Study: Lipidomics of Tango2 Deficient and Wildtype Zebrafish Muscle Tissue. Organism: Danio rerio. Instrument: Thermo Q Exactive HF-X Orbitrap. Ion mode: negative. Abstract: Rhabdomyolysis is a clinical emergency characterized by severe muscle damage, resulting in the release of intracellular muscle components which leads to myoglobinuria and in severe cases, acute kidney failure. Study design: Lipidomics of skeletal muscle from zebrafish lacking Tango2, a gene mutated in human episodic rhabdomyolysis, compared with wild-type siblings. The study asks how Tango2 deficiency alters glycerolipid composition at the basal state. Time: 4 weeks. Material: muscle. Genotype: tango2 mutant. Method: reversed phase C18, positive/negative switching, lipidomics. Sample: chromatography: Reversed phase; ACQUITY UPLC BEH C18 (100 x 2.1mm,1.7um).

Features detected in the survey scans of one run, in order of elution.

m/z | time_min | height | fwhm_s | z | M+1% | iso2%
811.533 | 17.63 | 2.8e5 | 6 | - | - | -
838.558 | 17.66 | 4.6e5 | 53 | - | - | -
420.990 | 17.66 | 4.0e5 | 30 | - | - | -
790.548 | 17.66 | 3.1e5 | 15 | - | - | -
541.027 | 17.66 | 2.7e5 | 28 | - | - | -
863.615 | 17.68 | 7.0e5 | 12 | - | - | -
837.550 | 17.68 | 5.1e5 | 51 | - | - | -
856.516 | 17.68 | 3.9e5 | 17 | - | - | -
719.501 | 17.68 | 2.6e5 | 53 | - | - | -
701.514 | 17.70 | 5.2e5 | 59 | 1 | 56 | -
204.940 | 17.70 | 4.9e5 | 40 | - | - | -
733.484 | 17.70 | 4.7e5 | 81 | - | - | -
332.997 | 17.70 | 3.0e5 | 15 | - | - | -
861.600 | 17.73 | 4.2e5 | 17 | - | - | -
344.996 | 17.73 | 3.2e5 | 69 | - | - | -
385.009 | 17.73 | 3.0e5 | 34 | - | - | -
923.163 | 17.75 | 3.9e5 | 18 | - | - | -
201.940 | 17.75 | 3.2e5 | 44 | - | - | -
1075.077 | 17.77 | 5.3e5 | 49 | - | - | -
878.498 | 17.77 | 4.5e5 | 42 | - | - | -
747.498 | 17.80 | 2.2e6 | 179 | 1 | 57 | -
743.469 | 17.80 | 3.5e5 | 41 | - | - | -
907.193 | 17.80 | 3.3e5 | 11 | - | - | -
862.634 | 17.82 | 1.1e6 | 9 | - | - | -
679.474 | 17.82 | 3.5e5 | 19 | - | - | -
677.456 | 17.82 | 3.4e5 | 18 | - | - | -
789.549 | 17.84 | 5.6e5 | 88 | - | - | -
299.919 | 17.84 | 4.2e5 | 82 | - | - | -
810.532 | 17.87 | 4.1e5 | 38 | - | - | -
218.980 | 17.87 | 3.0e5 | 38 | - | - | -
862.584 | 17.89 | 1.1e6 | 13 | 1 | 48 | -
225.798 | 17.92 | 4.9e5 | 13 | - | - | -
218.852 | 17.92 | 4.4e5 | 21 | - | - | -
1365.980 | 17.92 | 3.2e5 | 23 | - | - | -
223.028 | 17.94 | 4.2e5 | 14 | - | - | -
218.859 | 17.97 | 1.1e6 | 31 | - | - | -
863.526 | 17.99 | 1.8e6 | 23 | - | - | -
725.513 | 17.99 | 3.3e5 | 10 | - | - | -
862.576 | 18.04 | 6.0e5 | 11 | - | - | -
299.866 | 18.04 | 3.3e5 | 47 | - | - | -
297.869 | 18.04 | 3.1e5 | 22 | - | - | -
717.487 | 18.06 | 5.2e5 | 18 | - | - | -
218.849 | 18.06 | 3.1e5 | 21 | - | - | -
823.074 | 18.08 | 5.2e5 | 17 | - | - | -
277.008 | 18.11 | 2.7e5 | 10 | - | - | -
863.504 | 18.15 | 1.3e6 | 25 | 1 | 32 | -
907.192 | 18.15 | 3.2e5 | 23 | - | - | -
862.513 | 18.15 | 3.0e5 | 10 | - | - | -
800.547 | 18.18 | 4.7e5 | 24 | - | - | -
488.187 | 18.20 | 2.9e5 | 20 | - | - | -
558.039 | 18.20 | 2.9e5 | 9 | - | - | -
301.689 | 18.25 | 3.5e5 | 14 | - | - | -
599.049 | 18.30 | 3.7e5 | 83 | - | - | -
218.864 | 18.32 | 6.6e5 | 16 | - | - | -
680.028 | 18.32 | 4.3e5 | 123 | - | - | -
861.612 | 18.32 | 4.0e5 | 23 | - | - | -
745.561 | 18.32 | 3.0e5 | 23 | - | - | -
778.562 | 18.34 | 3.4e5 | 18 | - | - | -
1003.278 | 18.34 | 2.7e5 | 8 | - | - | -
850.564 | 18.37 | 1.5e6 | 21 | 1 | 44 | -
804.578 | 18.37 | 1.3e6 | 23 | 1 | 42 | -
790.543 | 18.37 | 1.2e6 | 24 | 1 | 44 | 25
826.561 | 18.37 | 7.3e5 | 14 | - | - | -
802.564 | 18.37 | 6.2e5 | 35 | - | - | -
762.509 | 18.37 | 5.7e5 | 21 | - | - | -
824.547 | 18.37 | 5.1e5 | 33 | - | - | -
828.577 | 18.37 | 4.6e5 | 17 | - | - | -
878.594 | 18.37 | 4.4e5 | 7 | - | - | -
742.539 | 18.37 | 3.1e5 | 15 | - | - | -
922.171 | 18.37 | 2.9e5 | 11 | - | - | -
539.031 | 18.37 | 2.7e5 | 30 | - | - | -
1765.954 | 18.39 | 3.8e5 | 72 | - | - | -
876.576 | 18.39 | 3.6e5 | 23 | - | - | -
863.555 | 18.41 | 1.2e6 | 20 | - | - | -
862.556 | 18.41 | 4.2e5 | 10 | - | - | -
1365.980 | 18.41 | 4.1e5 | 17 | - | - | -
341.003 | 18.41 | 2.9e5 | 21 | - | - | -
744.557 | 18.44 | 6.2e5 | 28 | - | - | -
852.575 | 18.44 | 4.2e5 | 20 | - | - | -
885.551 | 18.44 | 3.3e5 | 16 | - | - | -
863.591 | 18.46 | 5.8e5 | 21 | - | - | -
432.018 | 18.46 | 3.0e5 | 36 | - | - | -
511.037 | 18.49 | 2.7e5 | 37 | - | - | -
863.522 | 18.51 | 1.7e6 | 10 | - | - | -
766.543 | 18.51 | 3.7e5 | 43 | - | - | -
332.997 | 18.51 | 2.8e5 | 14 | - | - | -
218.860 | 18.53 | 1.1e6 | 60 | - | - | -
695.467 | 18.56 | 2.6e5 | 10 | - | - | -
863.547 | 18.63 | 1.5e6 | 6 | 1 | 34 | -
861.624 | 18.65 | 4.2e5 | 23 | - | - | -
365.002 | 18.65 | 3.1e5 | 54 | - | - | -
539.031 | 18.65 | 2.8e5 | 15 | - | - | -
805.582 | 18.68 | 5.1e5 | 34 | - | - | -
207.139 | 18.68 | 3.1e5 | 46 | - | - | -
299.866 | 18.68 | 2.8e5 | 7 | - | - | -
809.099 | 18.68 | 2.7e5 | 15 | - | - | -
218.980 | 18.73 | 3.1e5 | 37 | - | - | -
301.695 | 18.73 | 2.8e5 | 17 | - | - | -
851.565 | 18.75 | 4.8e5 | 15 | - | - | -
862.541 | 18.75 | 4.7e5 | 19 | - | - | -
790.543 | 18.78 | 6.2e5 | 29 | - | - | -
802.564 | 18.78 | 5.0e5 | 10 | - | - | -
311.169 | 18.78 | 2.6e5 | 9 | - | - | -
923.164 | 18.80 | 3.6e5 | 65 | - | - | -
862.629 | 18.82 | 1.4e6 | 15 | 1 | 31 | -
907.192 | 18.82 | 3.2e5 | 26 | - | - | -
539.788 | 18.85 | 2.6e5 | 12 | - | - | -
863.557 | 18.87 | 1.1e6 | 12 | - | - | -
218.867 | 18.90 | 5.5e5 | 16 | - | - | -
809.099 | 18.90 | 3.4e5 | 21 | - | - | -
1008.263 | 18.90 | 2.8e5 | 9 | - | - | -
218.856 | 18.92 | 6.4e5 | 22 | - | - | -
864.514 | 18.92 | 4.8e5 | 19 | - | - | -
862.607 | 18.99 | 1.7e6 | 22 | - | - | -
861.606 | 18.99 | 4.4e5 | 19 | - | - | -
395.010 | 18.99 | 2.8e5 | 47 | - | - | -
230.956 | 19.02 | 2.6e5 | 31 | - | - | -
863.507 | 19.04 | 1.2e6 | 19 | - | - | -
1365.980 | 19.04 | 3.6e5 | 32 | - | - | -
867.085 | 19.09 | 4.1e5 | 24 | - | - | -
851.564 | 19.09 | 3.3e5 | 10 | - | - | -
320.996 | 19.12 | 3.1e5 | 102 | - | - | -
791.547 | 19.14 | 3.1e5 | 12 | - | - | -
432.019 | 19.14 | 2.8e5 | 13 | - | - | -
539.788 | 19.17 | 3.2e5 | 24 | - | - | -
412.012 | 19.17 | 2.6e5 | 24 | - | - | -
1765.956 | 19.22 | 3.2e5 | 43 | - | - | -
218.865 | 19.24 | 9.7e5 | 15 | - | - | -
558.039 | 19.24 | 3.4e5 | 67 | - | - | -
207.139 | 19.24 | 2.7e5 | 10 | - | - | -
341.002 | 19.29 | 3.4e5 | 34 | - | - | -
223.028 | 19.34 | 2.7e5 | 38 | - | - | -
863.591 | 19.41 | 5.0e5 | 15 | - | - | -
531.300 | 19.46 | 5.5e5 | 15 | - | - | -
864.539 | 19.51 | 6.5e5 | 21 | - | - | -
488.187 | 19.51 | 3.3e5 | 29 | - | - | -
1003.279 | 19.51 | 2.8e5 | 40 | - | - | -
863.635 | 19.53 | 4.5e5 | 7 | - | - | -
207.139 | 19.53 | 3.1e5 | 26 | - | - | -
201.835 | 19.56 | 2.6e5 | 31 | - | - | -
541.026 | 19.58 | 3.2e5 | 28 | - | - | -
610.037 | 19.68 | 2.6e5 | 22 | - | - | -
599.050 | 19.71 | 3.1e5 | 13 | - | - | -
822.082 | 19.73 | 3.5e5 | 13 | - | - | -
862.592 | 19.76 | 1.6e6 | 13 | 1 | 35 | -
823.075 | 19.80 | 5.0e5 | 29 | - | - | -
332.997 | 19.88 | 2.6e5 | 9 | - | - | -
